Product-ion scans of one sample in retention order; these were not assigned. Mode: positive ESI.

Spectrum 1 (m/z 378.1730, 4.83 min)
ions = [(159.0705, 359), (195.0490, 233), (197.1235, 456), (251.2085, 948), (293.1636, 332), (295.9991, 251), (316.0796, 254), (319.0115, 365), (332.1472, 411), (350.0697, 312), (358.0382, 597), (359.0956, 1000), (360.0473, 697), (361.1277, 734)]

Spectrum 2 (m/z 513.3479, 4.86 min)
ions = [(345.0012, 244), (382.0070, 1000), (385.0063, 613), (386.0267, 455), (437.9989, 295), (450.0459, 253), (464.1484, 368), (466.0770, 313), (482.0958, 434), (483.1007, 300), (484.1109, 264), (485.0600, 388), (494.2153, 462), (495.1453, 747)]

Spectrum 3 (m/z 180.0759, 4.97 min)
ions = [(110.0821, 107), (112.0846, 392), (120.0205, 439), (136.9593, 114), (150.1457, 72), (151.0216, 201), (153.0054, 1000), (159.9123, 773), (160.0585, 292), (161.0492, 127), (165.0209, 258)]

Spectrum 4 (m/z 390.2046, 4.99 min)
ions = [(203.1207, 115), (302.9984, 135), (327.0816, 113), (328.9324, 185), (343.1205, 119), (347.0570, 115), (362.0677, 197), (369.1315, 147), (371.1656, 1000), (372.0918, 492), (372.9221, 125), (373.1513, 152), (378.0059, 118), (387.7192, 266)]

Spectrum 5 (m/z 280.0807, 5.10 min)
ions = [(120.1323, 28), (138.0520, 40), (149.9926, 46), (153.0500, 112), (153.9603, 56), (168.0771, 45), (180.0268, 1000), (182.0223, 139), (207.0441, 25), (225.0411, 30), (249.0907, 94), (260.1284, 34), (261.0542, 70), (262.1899, 29)]

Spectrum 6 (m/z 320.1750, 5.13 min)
ions = [(162.0444, 208), (189.9997, 128), (259.0876, 73), (272.0846, 75), (275.0087, 46), (283.1290, 48), (288.0205, 57), (290.0886, 1000), (291.1386, 99), (300.0457, 122), (301.0836, 192), (302.0583, 62), (302.9644, 60), (303.1671, 61)]

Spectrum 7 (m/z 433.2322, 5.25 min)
ions = [(167.1490, 26), (195.1159, 457), (196.1155, 64), (223.1119, 1000), (224.0919, 149), (251.0984, 560), (252.0546, 57), (269.0710, 21), (397.1562, 56), (415.1302, 181), (416.1731, 55)]

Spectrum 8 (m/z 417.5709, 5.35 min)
ions = [(166.8731, 77), (189.9141, 131), (195.8846, 89), (222.8030, 81), (224.8260, 1000), (225.8629, 75), (226.8285, 528), (242.8193, 470), (244.8326, 267), (376.8246, 140), (398.0108, 103), (399.1518, 192), (400.0766, 127), (400.9623, 74)]

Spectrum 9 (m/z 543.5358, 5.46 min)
ions = [(253.0081, 35), (320.0990, 22), (338.0908, 108), (339.0517, 22), (398.1015, 1000), (399.0915, 219), (400.1538, 26), (416.8905, 21), (423.1140, 40), (483.1563, 234), (526.1974, 21)]

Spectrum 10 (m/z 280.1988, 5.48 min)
ions = [(136.0011, 30), (139.0540, 31), (153.0663, 87), (154.0453, 102), (168.0047, 38), (180.0081, 1000), (182.0667, 109), (248.0101, 37), (249.0625, 54), (252.1059, 65), (260.0082, 30), (261.1254, 50), (262.1073, 65), (264.9286, 32)]

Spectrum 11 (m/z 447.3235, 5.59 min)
ions = [(209.1164, 269), (210.2269, 58), (237.1393, 1000), (238.1130, 175), (265.0926, 126), (317.9188, 118), (318.9621, 190), (411.1480, 63), (412.0582, 73), (428.0013, 186), (429.1801, 192), (429.9167, 78), (430.1814, 91), (430.9600, 82)]

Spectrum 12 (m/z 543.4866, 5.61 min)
ions = [(168.0074, 25), (253.0694, 74), (338.1006, 97), (339.1359, 53), (398.1022, 1000), (399.0765, 170), (483.1339, 196), (484.1970, 46), (506.0278, 23), (524.1400, 25), (525.1729, 75), (525.9048, 39), (526.2030, 48), (527.1695, 51)]

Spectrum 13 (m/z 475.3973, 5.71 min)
ions = [(195.1456, 615), (196.1446, 125), (223.0853, 1000), (224.1098, 151), (251.0993, 579), (252.1426, 43), (269.1429, 53), (439.1958, 524), (440.1604, 159), (441.2147, 37), (448.5253, 27), (456.1455, 39), (457.1535, 851), (458.1561, 226)]

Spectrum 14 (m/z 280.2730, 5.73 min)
ions = [(153.0117, 126), (153.9859, 46), (180.0257, 1000), (181.0545, 39), (182.0640, 111), (221.0189, 34), (230.0492, 59), (248.1026, 57), (249.0183, 50), (249.1870, 30), (252.0818, 35), (260.0854, 31), (261.1678, 58), (262.1609, 86)]

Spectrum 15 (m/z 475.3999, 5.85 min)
ions = [(195.1385, 490), (223.1093, 1000), (224.0738, 193), (251.1063, 458), (345.9441, 138), (411.1755, 128), (428.0953, 95), (429.0996, 134), (439.2106, 452), (440.2001, 110), (456.2441, 379), (457.1852, 856), (458.2058, 378), (459.1731, 158)]

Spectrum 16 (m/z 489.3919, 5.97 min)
ions = [(181.0984, 89), (209.1299, 391), (210.1592, 58), (237.1441, 1000), (238.1271, 155), (239.0574, 32), (265.0591, 259), (425.1685, 37), (453.1778, 114), (454.1751, 49), (470.2391, 56), (471.1657, 466), (472.1971, 142), (473.2165, 36)]

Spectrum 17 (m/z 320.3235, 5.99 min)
ions = [(161.9753, 165), (189.9450, 112), (260.9066, 47), (272.0510, 62), (282.1129, 46), (283.1155, 77), (286.9347, 57), (290.0824, 1000), (290.2585, 94), (291.0854, 116), (300.2039, 81), (300.9675, 79), (301.9326, 61), (303.1218, 72)]

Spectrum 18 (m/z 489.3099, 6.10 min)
ions = [(209.1442, 270), (237.1298, 750), (238.1684, 167), (265.1259, 282), (269.0640, 121), (327.2507, 114), (430.1698, 122), (444.0262, 148), (453.1223, 362), (461.1829, 122), (469.2130, 107), (470.3004, 325), (471.1940, 1000), (472.1614, 303)]

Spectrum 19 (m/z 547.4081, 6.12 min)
ions = [(232.8884, 63), (234.9479, 54), (292.9403, 75), (294.9487, 48), (300.0032, 41), (360.0259, 176), (362.0404, 103), (419.9984, 1000), (421.0557, 175), (422.0359, 361), (460.0280, 64), (528.3658, 58), (529.0851, 49), (530.1448, 62)]

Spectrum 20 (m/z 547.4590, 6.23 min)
ions = [(232.8936, 80), (292.9443, 60), (294.9826, 34), (299.9778, 36), (333.0198, 47), (360.0240, 220), (360.9928, 36), (362.0592, 62), (420.0320, 1000), (421.0060, 122), (422.0125, 393), (460.0488, 110), (462.0513, 35), (511.1501, 28)]

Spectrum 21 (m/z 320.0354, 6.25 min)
ions = [(161.9502, 188), (189.9937, 137), (231.0557, 44), (259.1016, 57), (272.0656, 64), (283.1090, 43), (286.9527, 104), (289.0642, 47), (290.0722, 1000), (291.0432, 82), (300.1002, 88), (301.0886, 119), (302.1061, 138), (303.1140, 72)]

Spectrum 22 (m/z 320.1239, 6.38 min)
ions = [(162.0060, 191), (190.0143, 141), (193.0004, 44), (258.0626, 47), (259.2519, 63), (260.0668, 63), (272.0673, 121), (285.8441, 52), (290.0961, 1000), (290.9784, 50), (300.0881, 58), (301.1605, 137), (302.1403, 116), (303.1323, 99)]

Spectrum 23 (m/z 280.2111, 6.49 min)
ions = [(124.1148, 40), (148.0120, 43), (150.1065, 59), (153.0665, 214), (178.0138, 42), (180.0153, 1000), (182.0478, 175), (230.0522, 51), (243.0035, 48), (248.1138, 66), (249.1008, 39), (252.0989, 50), (261.1365, 89), (262.1066, 77)]

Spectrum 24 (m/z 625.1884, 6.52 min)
ions = [(327.0755, 405), (351.0716, 414), (488.1251, 1000), (564.1147, 539), (567.1609, 366), (578.0765, 359), (588.1964, 502), (589.0294, 413), (605.9111, 715), (606.2046, 710), (606.6891, 443), (607.0848, 909), (607.3483, 558), (608.0497, 631)]

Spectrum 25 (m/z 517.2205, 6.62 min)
ions = [(195.1467, 715), (196.1502, 64), (223.1006, 1000), (224.0851, 141), (231.0459, 101), (251.0539, 426), (453.1346, 42), (457.1438, 102), (481.0552, 90), (497.2395, 105), (498.0610, 66), (498.2796, 69), (499.1765, 424), (500.1822, 128)]

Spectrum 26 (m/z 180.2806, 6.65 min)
ions = [(120.0769, 900), (123.0532, 829), (137.8656, 1000), (153.0840, 410), (159.9505, 656), (160.9970, 636), (177.9280, 332)]

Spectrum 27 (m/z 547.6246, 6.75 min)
ions = [(232.9155, 77), (234.9256, 52), (292.9321, 66), (294.9633, 34), (360.0027, 232), (361.0230, 33), (362.0352, 97), (420.0298, 1000), (421.0367, 192), (422.0179, 438), (460.0381, 130), (462.0615, 66), (528.2727, 40), (529.1593, 30)]

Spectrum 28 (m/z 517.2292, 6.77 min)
ions = [(173.0677, 291), (195.1132, 343), (223.1088, 362), (457.2480, 297), (472.1223, 261), (481.2181, 287), (482.1807, 237), (491.1266, 271), (497.2437, 688), (497.8865, 224), (498.1716, 686), (499.2491, 1000), (499.9364, 261), (500.2890, 430)]

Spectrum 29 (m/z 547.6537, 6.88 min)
ions = [(232.9739, 79), (292.9773, 70), (294.9473, 40), (300.0136, 29), (359.9807, 245), (362.0048, 94), (420.0271, 1000), (421.0179, 202), (422.0290, 429), (460.0467, 117), (461.0219, 32), (462.0186, 74), (502.0940, 33), (529.0289, 31)]

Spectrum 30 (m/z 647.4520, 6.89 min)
ions = [(500.2324, 77), (501.3434, 89), (557.3137, 297), (558.2863, 152), (575.3818, 81), (585.3063, 135), (601.3481, 219), (603.2978, 938), (604.2759, 392), (619.3328, 210), (628.2747, 89), (629.2969, 1000), (630.2846, 554), (631.2234, 108)]

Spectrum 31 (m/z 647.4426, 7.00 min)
ions = [(391.9537, 109), (557.2925, 327), (558.2886, 85), (575.2748, 92), (585.2966, 174), (601.3247, 150), (603.2975, 1000), (604.3066, 331), (611.3140, 102), (619.2847, 185), (620.2933, 93), (628.2819, 290), (629.2997, 937), (630.3112, 300)]

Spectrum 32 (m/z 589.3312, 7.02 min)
ions = [(181.1237, 130), (209.0818, 123), (294.0529, 76), (322.1688, 1000), (323.1757, 110), (363.1777, 63), (381.1840, 158), (393.1788, 778), (476.1606, 63), (553.1638, 75), (558.1637, 68), (570.1453, 130), (571.1490, 162), (572.2537, 130)]

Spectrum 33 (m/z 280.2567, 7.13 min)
ions = [(109.1117, 38), (152.9959, 126), (180.0224, 1000), (181.0135, 61), (182.0438, 141), (188.0433, 37), (220.0192, 71), (230.0377, 33), (247.1155, 41), (248.1789, 35), (249.0454, 46), (252.0223, 32), (261.1678, 41), (262.0438, 45)]

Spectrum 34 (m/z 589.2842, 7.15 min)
ions = [(209.0931, 382), (322.1583, 847), (334.1230, 270), (363.0706, 262), (393.1653, 1000), (525.0819, 286), (542.0500, 372), (562.2354, 278), (569.2866, 316), (569.8246, 316), (570.1427, 838), (571.1962, 999), (572.1647, 648), (572.3828, 260)]

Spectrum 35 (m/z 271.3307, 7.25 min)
ions = [(125.0217, 412), (157.0853, 469), (169.0990, 446), (171.0515, 516), (185.0788, 349), (187.0916, 520), (211.0027, 657), (223.1231, 664), (226.8654, 394), (247.8344, 437), (250.8916, 864), (251.9511, 1000), (253.2278, 357), (254.0843, 657)]

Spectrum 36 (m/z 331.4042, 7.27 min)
ions = [(145.0746, 146), (156.9913, 155), (189.1420, 187), (191.0857, 182), (201.1172, 208), (203.0264, 770), (243.1748, 156), (273.0705, 342), (285.0173, 144), (286.1700, 187), (295.1492, 221), (312.0901, 440), (313.1096, 1000), (314.1782, 326)]

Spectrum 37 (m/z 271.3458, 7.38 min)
ions = [(111.0499, 196), (129.0715, 180), (133.1454, 193), (209.1567, 104), (210.9670, 132), (214.0064, 342), (227.1827, 245), (228.0940, 242), (235.1875, 474), (242.0344, 198), (242.9897, 169), (251.1590, 1000), (252.1366, 355), (253.1514, 171)]

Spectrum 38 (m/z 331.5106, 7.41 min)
ions = [(163.0658, 115), (199.1511, 117), (203.0826, 582), (217.1359, 109), (260.0173, 112), (285.1711, 181), (295.1493, 290), (303.0437, 133), (307.8680, 121), (312.1950, 453), (313.1313, 1000), (314.2173, 984), (320.0625, 133), (328.0808, 153)]

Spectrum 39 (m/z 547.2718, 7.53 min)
ions = [(299.9634, 20), (349.2455, 27), (359.9951, 73), (361.0746, 20), (362.0521, 43), (367.2715, 110), (368.2357, 50), (385.2443, 1000), (386.2609, 190), (419.9896, 177), (421.0523, 37), (422.0439, 77), (529.2381, 56), (530.1942, 22)]

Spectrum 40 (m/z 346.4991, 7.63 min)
ions = [(264.2509, 20), (282.2784, 55), (310.2665, 123), (311.2755, 29), (328.2649, 1000), (329.2486, 222)]

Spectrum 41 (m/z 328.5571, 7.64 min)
ions = [(247.0613, 24), (247.2538, 27), (264.2559, 507), (265.2129, 135), (282.2734, 726), (283.2402, 147), (310.2229, 1000), (311.2539, 153)]

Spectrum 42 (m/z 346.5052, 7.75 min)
ions = [(282.3058, 51), (310.2699, 129), (311.2550, 31), (327.1382, 36), (328.2608, 1000), (329.2202, 287)]

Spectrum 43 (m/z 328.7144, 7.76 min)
ions = [(216.8373, 55), (264.2727, 354), (265.2423, 141), (267.2047, 69), (281.1578, 119), (282.2186, 502), (283.1859, 64), (284.2401, 71), (285.0138, 64), (296.2357, 101), (304.7867, 55), (309.1197, 243), (310.2093, 1000), (311.2749, 289)]

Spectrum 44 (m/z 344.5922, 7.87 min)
ions = [(241.2398, 88), (245.1200, 24), (280.2434, 433), (281.2658, 135), (282.2490, 62), (291.1989, 45), (298.2527, 520), (299.2816, 103), (308.1232, 28), (309.1794, 63), (310.2895, 38), (326.2398, 1000), (327.2378, 217), (328.2972, 34)]

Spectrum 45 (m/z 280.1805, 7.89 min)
ions = [(147.0354, 53), (147.9387, 54), (149.9582, 54), (153.0468, 88), (168.0336, 63), (179.0460, 70), (180.0173, 1000), (182.0461, 116), (233.1446, 63), (248.0589, 74), (252.1383, 73), (260.1184, 147), (261.1750, 73), (262.0368, 67)]

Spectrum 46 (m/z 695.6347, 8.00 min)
ions = [(366.1562, 61), (395.1224, 29), (412.1574, 193), (413.1645, 43), (465.2000, 66), (491.1690, 36), (509.2152, 1000), (510.1999, 318), (511.1943, 37), (542.1938, 28), (568.2213, 36), (651.2458, 259), (652.2574, 94), (677.2533, 45)]

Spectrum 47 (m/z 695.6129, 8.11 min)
ions = [(366.2250, 54), (367.1786, 63), (412.1495, 215), (413.1542, 51), (509.1954, 1000), (510.2475, 328), (511.2208, 61), (651.2199, 224), (652.2618, 107), (666.3573, 132), (675.4123, 56), (676.2077, 86), (677.2823, 158), (678.2751, 53)]

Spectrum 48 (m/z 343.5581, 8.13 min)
ions = [(203.0352, 57), (240.2034, 1000), (241.2518, 83), (280.2322, 364), (283.1179, 46), (284.2579, 60), (291.2190, 47), (298.3191, 522), (324.2073, 174), (325.1430, 173), (325.3250, 48), (326.2539, 660), (327.1328, 74), (333.4014, 52)]

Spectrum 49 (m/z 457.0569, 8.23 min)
ions = [(285.1505, 97), (365.2748, 194), (369.2503, 116), (393.2815, 136), (403.2122, 104), (411.2090, 122), (419.2282, 243), (420.2382, 103), (421.2525, 580), (422.2037, 136), (437.2305, 646), (438.2504, 243), (439.2613, 1000), (440.2694, 349)]

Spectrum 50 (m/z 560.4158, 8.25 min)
ions = [(497.1771, 130), (507.1860, 291), (509.1750, 107), (512.2552, 95), (514.2914, 154), (524.1815, 743), (525.1737, 691), (526.2009, 154), (530.2944, 263), (541.2172, 335), (542.2429, 1000), (543.2428, 634), (544.2079, 420), (545.1785, 135)]

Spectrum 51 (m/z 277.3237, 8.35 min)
ions = [(121.0857, 282), (135.1102, 276), (147.0882, 380), (149.0786, 303), (175.0269, 380), (177.1609, 276), (189.0849, 329), (193.0462, 241), (207.0635, 615), (217.1380, 681), (221.1703, 249), (231.1784, 304), (241.1265, 757), (259.1823, 1000)]

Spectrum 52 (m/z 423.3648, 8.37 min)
ions = [(223.0963, 229), (277.1214, 277), (281.1447, 164), (295.0769, 803), (296.1511, 135), (351.0852, 820), (369.1148, 1000), (401.1904, 248), (402.1988, 250), (403.1500, 559), (403.3234, 180), (404.2647, 198), (405.2563, 157), (406.0883, 172)]

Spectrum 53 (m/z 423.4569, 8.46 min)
ions = [(179.8741, 153), (295.1193, 466), (318.1761, 154), (351.0694, 243), (353.1205, 161), (354.1645, 153), (369.1906, 344), (387.2042, 211), (394.4188, 173), (401.3586, 176), (404.2565, 1000), (405.1960, 708), (407.1786, 210), (414.0247, 202)]

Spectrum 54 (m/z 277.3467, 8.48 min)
ions = [(121.1234, 215), (147.1014, 230), (149.0790, 349), (161.1185, 271), (171.0971, 263), (175.1137, 221), (207.1048, 383), (215.1269, 198), (217.1716, 521), (221.1626, 253), (231.1537, 291), (241.1298, 577), (257.0417, 364), (259.1792, 1000)]

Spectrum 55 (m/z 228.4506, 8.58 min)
ions = [(106.9493, 171), (109.0525, 254), (125.1381, 217), (140.0524, 108), (142.9282, 126), (143.1511, 200), (167.0468, 465), (176.2060, 294), (183.0564, 1000), (191.0321, 179), (192.1408, 583), (194.8972, 164), (195.0878, 246), (209.1273, 838)]

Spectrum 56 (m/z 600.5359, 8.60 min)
ions = [(367.1906, 277), (455.2282, 228), (456.3032, 217), (538.0525, 291), (539.1780, 264), (556.1362, 435), (557.1709, 262), (560.8810, 334), (564.1351, 373), (570.1395, 266), (581.2294, 1000), (582.2166, 832), (583.2259, 760), (584.2485, 584)]

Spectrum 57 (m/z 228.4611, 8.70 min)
ions = [(115.0531, 90), (135.1018, 102), (138.9904, 50), (161.1780, 59), (167.0258, 1000), (171.1157, 79), (181.1371, 133), (183.0645, 417), (191.1103, 286), (196.0531, 63), (199.2476, 146), (209.1058, 209), (211.0215, 72), (216.8342, 100)]

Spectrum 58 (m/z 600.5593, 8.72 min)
ions = [(420.0048, 140), (488.0844, 114), (504.8010, 137), (540.3358, 114), (541.2329, 107), (554.2139, 126), (557.2251, 111), (564.2346, 121), (581.0240, 159), (581.3337, 338), (582.2130, 1000), (582.8655, 232), (583.2727, 354), (584.1822, 732)]

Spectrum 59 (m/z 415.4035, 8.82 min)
ions = [(117.0333, 41), (119.1156, 1000), (120.0331, 156), (127.0064, 53), (133.0533, 177), (145.0161, 35), (247.0616, 46), (251.1107, 33), (259.0772, 76), (276.9917, 163), (279.1329, 57), (294.7767, 56), (295.0675, 276), (397.1595, 218)]

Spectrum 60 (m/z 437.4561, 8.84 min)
ions = [(242.9490, 96), (281.1390, 103), (290.1157, 94), (303.0718, 1000), (322.2091, 101), (327.0234, 89), (330.2173, 107), (331.2251, 125), (349.0843, 114), (362.2588, 101), (377.0473, 215), (380.2720, 88), (406.9776, 87), (420.1768, 263)]

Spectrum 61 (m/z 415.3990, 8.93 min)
ions = [(117.1025, 41), (119.0735, 1000), (120.0928, 122), (127.0063, 84), (133.0545, 96), (151.0036, 42), (247.0553, 75), (277.0473, 146), (279.0911, 70), (295.0673, 313), (296.0189, 58), (396.3036, 60), (397.1620, 213), (398.1955, 45)]

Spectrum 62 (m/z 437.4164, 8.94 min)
ions = [(243.1933, 138), (261.0836, 112), (279.0474, 129), (281.0966, 160), (283.0840, 201), (303.0648, 1000), (304.1016, 170), (402.2549, 116), (403.1424, 115), (417.1996, 280), (418.1893, 315), (419.1401, 264), (420.2939, 461), (421.2328, 328)]

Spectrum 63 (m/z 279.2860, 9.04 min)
ions = [(107.1408, 302), (121.1197, 335), (127.1257, 492), (135.0474, 495), (137.0288, 260), (147.1506, 307), (149.0851, 540), (175.0858, 316), (180.0283, 552), (233.1728, 409), (241.1130, 494), (243.1545, 572), (259.1746, 729), (261.1946, 1000)]

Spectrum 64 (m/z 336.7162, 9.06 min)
ions = [(173.1168, 76), (194.9965, 223), (197.9908, 88), (207.0270, 61), (209.0111, 90), (225.0428, 94), (235.0622, 110), (251.0531, 83), (301.1155, 73), (317.1472, 273), (318.0195, 80), (318.2530, 77), (319.2079, 1000), (325.1165, 80)]

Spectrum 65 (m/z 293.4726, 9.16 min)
ions = [(109.0526, 297), (137.0455, 1000), (138.0291, 69), (147.0935, 92), (155.0031, 61), (159.0949, 70), (165.0914, 469), (173.0947, 112), (177.0981, 65), (215.1694, 71), (239.1113, 124), (257.1438, 193), (275.1462, 866), (276.1691, 179)]

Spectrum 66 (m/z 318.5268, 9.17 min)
ions = [(264.2263, 35), (265.2354, 88), (270.3188, 53), (282.2620, 522), (283.2556, 111), (300.2644, 1000), (301.2433, 117)]

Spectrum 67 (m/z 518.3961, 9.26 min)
ions = [(184.0428, 1000), (185.0461, 40), (391.2408, 21), (470.9359, 38), (473.2690, 34), (499.2256, 44), (500.2982, 782), (501.2984, 225), (502.2363, 47)]

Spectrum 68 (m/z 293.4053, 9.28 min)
ions = [(109.1052, 342), (137.0694, 948), (149.0687, 78), (163.1321, 84), (165.1000, 752), (173.0759, 94), (177.0839, 104), (187.1215, 128), (191.0640, 156), (215.1429, 125), (239.1385, 174), (257.1438, 387), (274.0042, 93), (275.1619, 1000)]

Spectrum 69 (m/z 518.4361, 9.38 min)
ions = [(184.0343, 281), (185.0832, 24), (457.1864, 26), (499.3044, 35), (500.2739, 1000), (501.2811, 293), (502.2070, 43)]

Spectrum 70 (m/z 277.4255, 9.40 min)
ions = [(121.1107, 161), (135.1257, 172), (147.1061, 149), (149.1377, 169), (171.1249, 238), (175.1256, 241), (189.1152, 188), (193.0958, 169), (207.1214, 518), (217.1726, 579), (221.1584, 250), (231.2005, 294), (241.1722, 1000), (259.1635, 942)]

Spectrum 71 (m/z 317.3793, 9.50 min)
ions = [(159.0009, 124), (199.0531, 142), (216.9258, 361), (241.1373, 218), (259.1761, 149), (280.0851, 150), (282.2065, 289), (286.0846, 133), (297.1758, 1000), (297.3420, 217), (298.1575, 422), (299.1110, 559), (300.2407, 830), (307.0983, 147)]

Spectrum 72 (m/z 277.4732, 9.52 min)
ions = [(121.0976, 371), (135.0663, 406), (149.1286, 504), (161.0331, 216), (163.1329, 340), (171.1083, 477), (175.1066, 259), (177.1397, 209), (189.1179, 276), (207.1430, 546), (217.1841, 636), (231.2029, 229), (241.1556, 1000), (259.1399, 937)]

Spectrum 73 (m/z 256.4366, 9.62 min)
ions = [(125.0494, 270), (139.1156, 246), (163.1007, 177), (171.1623, 258), (172.9906, 190), (199.1467, 197), (209.1468, 200), (211.0238, 170), (212.1781, 178), (213.1688, 290), (219.1525, 214), (232.9943, 206), (237.1089, 1000), (239.0846, 748)]

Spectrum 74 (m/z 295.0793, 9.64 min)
ions = [(157.0792, 31), (159.1397, 32), (173.0973, 31), (177.0457, 25), (185.0514, 26), (229.1315, 30), (239.1183, 37), (247.1366, 35), (249.1320, 27), (257.1035, 125), (258.1532, 37), (275.1625, 1000), (276.1705, 150), (277.2090, 136)]

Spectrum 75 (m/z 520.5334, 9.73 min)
ions = [(184.0421, 1000), (185.0566, 56), (502.2916, 804), (503.3006, 200)]

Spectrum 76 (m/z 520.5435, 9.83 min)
ions = [(184.0320, 1000), (185.0591, 87), (502.2986, 768), (503.2749, 169), (504.3315, 57)]

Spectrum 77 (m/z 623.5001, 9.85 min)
ions = [(369.1025, 424), (376.1036, 275), (423.1330, 1000), (424.1736, 291), (441.2105, 369), (477.2087, 304), (495.2675, 458), (551.1033, 543), (552.1292, 190), (569.2069, 674), (570.1998, 168), (604.2571, 168), (606.1581, 166), (607.2552, 272)]

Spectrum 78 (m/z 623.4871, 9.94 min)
ions = [(369.1019, 282), (419.2400, 207), (423.1263, 1000), (477.1837, 407), (495.2652, 538), (496.2416, 205), (522.2509, 207), (551.1666, 588), (569.2590, 708), (604.2661, 738), (605.1207, 314), (605.3396, 315), (606.2119, 524), (607.1523, 248)]

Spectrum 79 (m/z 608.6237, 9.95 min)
ions = [(311.0357, 63), (313.0479, 44), (320.2585, 36), (424.1198, 40), (433.2903, 55), (467.2596, 353), (468.3330, 55), (481.2852, 52), (494.2570, 44), (580.3384, 1000), (581.3083, 332), (589.2354, 121), (590.2784, 117), (592.5657, 43)]

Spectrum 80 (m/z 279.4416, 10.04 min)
ions = [(131.0791, 133), (135.1136, 161), (137.1001, 111), (149.0994, 203), (151.1425, 151), (153.0813, 111), (163.1323, 107), (165.1431, 111), (167.1006, 249), (219.1583, 217), (243.1885, 1000), (244.1367, 132), (261.1752, 856), (262.2107, 122)]

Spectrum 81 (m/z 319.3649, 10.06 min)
ions = [(107.0218, 188), (151.0530, 97), (189.9303, 109), (239.0842, 105), (263.3029, 216), (271.1157, 196), (281.1628, 115), (282.3032, 286), (289.7280, 140), (290.1483, 388), (299.2971, 155), (300.1398, 128), (301.1670, 1000), (302.3343, 93)]

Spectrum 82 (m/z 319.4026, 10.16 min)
ions = [(161.9458, 147), (189.8764, 203), (199.0350, 120), (219.0422, 152), (276.2076, 195), (277.1206, 224), (282.2599, 105), (283.0681, 94), (289.1481, 96), (290.1169, 848), (299.1445, 119), (300.2130, 364), (301.1750, 1000), (302.1675, 163)]

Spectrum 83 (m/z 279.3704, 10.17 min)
ions = [(121.1300, 349), (133.1201, 221), (135.1338, 392), (147.1397, 297), (149.1186, 428), (161.1414, 512), (163.1087, 432), (173.1163, 224), (175.1416, 410), (217.1434, 232), (221.1326, 505), (231.1724, 411), (241.1813, 680), (259.1754, 1000)]

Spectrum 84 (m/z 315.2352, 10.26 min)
ions = [(105.0497, 80), (145.1483, 70), (167.0057, 45), (205.2039, 45), (254.9609, 44), (257.1157, 50), (258.1780, 48), (295.0826, 219), (295.3063, 48), (296.2966, 1000), (297.2982, 112), (298.0219, 83), (298.3533, 57), (303.2194, 44)]

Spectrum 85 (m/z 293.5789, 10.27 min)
ions = [(109.1183, 267), (137.0370, 1000), (138.0563, 70), (155.0409, 98), (165.0882, 472), (166.1295, 79), (173.0865, 87), (191.0893, 148), (215.1973, 103), (229.1891, 75), (239.1201, 138), (257.1556, 155), (275.1752, 885), (276.1943, 189)]

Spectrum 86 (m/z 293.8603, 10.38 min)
ions = [(105.1138, 74), (107.0676, 73), (109.1037, 206), (137.0626, 368), (165.0771, 442), (173.1416, 69), (183.1274, 60), (215.0065, 74), (239.1131, 61), (257.1472, 152), (265.2201, 73), (275.1668, 1000), (276.1376, 97), (277.1921, 205)]

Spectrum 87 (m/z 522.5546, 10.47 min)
ions = [(184.0270, 1000), (184.9541, 26), (462.4280, 24), (504.3128, 980), (505.3203, 253)]

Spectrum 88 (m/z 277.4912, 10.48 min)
ions = [(121.0948, 458), (133.1039, 352), (135.0875, 425), (147.1250, 438), (149.1284, 462), (161.1296, 283), (165.1071, 327), (171.0772, 317), (175.1377, 401), (179.0948, 398), (221.1129, 340), (231.1632, 486), (241.1116, 910), (259.1759, 1000)]

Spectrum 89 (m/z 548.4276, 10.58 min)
ions = [(349.1808, 122), (420.1850, 57), (424.2325, 113), (425.2250, 949), (426.1949, 267), (485.2398, 334), (486.2435, 142), (487.2615, 68), (502.2987, 85), (503.2310, 272), (504.2706, 90), (530.2891, 159), (531.2286, 1000), (532.2378, 358)]

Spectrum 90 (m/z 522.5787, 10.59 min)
ions = [(184.0226, 348), (503.3382, 22), (504.3041, 1000), (505.3362, 353), (506.3934, 36)]

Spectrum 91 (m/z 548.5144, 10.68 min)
ions = [(349.1838, 149), (393.2131, 82), (424.2317, 87), (425.2344, 1000), (426.2282, 197), (485.2097, 328), (486.2773, 99), (487.2760, 73), (503.2230, 331), (504.2286, 129), (529.2339, 142), (530.2374, 225), (531.2383, 918), (532.2004, 309)]

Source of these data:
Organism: Fungi
Mass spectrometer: amaZon X
Preparation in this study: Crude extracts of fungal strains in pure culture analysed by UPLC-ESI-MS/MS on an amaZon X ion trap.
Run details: material: crude extract of pure fungal culture; setting: root endosphere isolate; method: UPLC-ESI-MS/MS, amaZon X
Title: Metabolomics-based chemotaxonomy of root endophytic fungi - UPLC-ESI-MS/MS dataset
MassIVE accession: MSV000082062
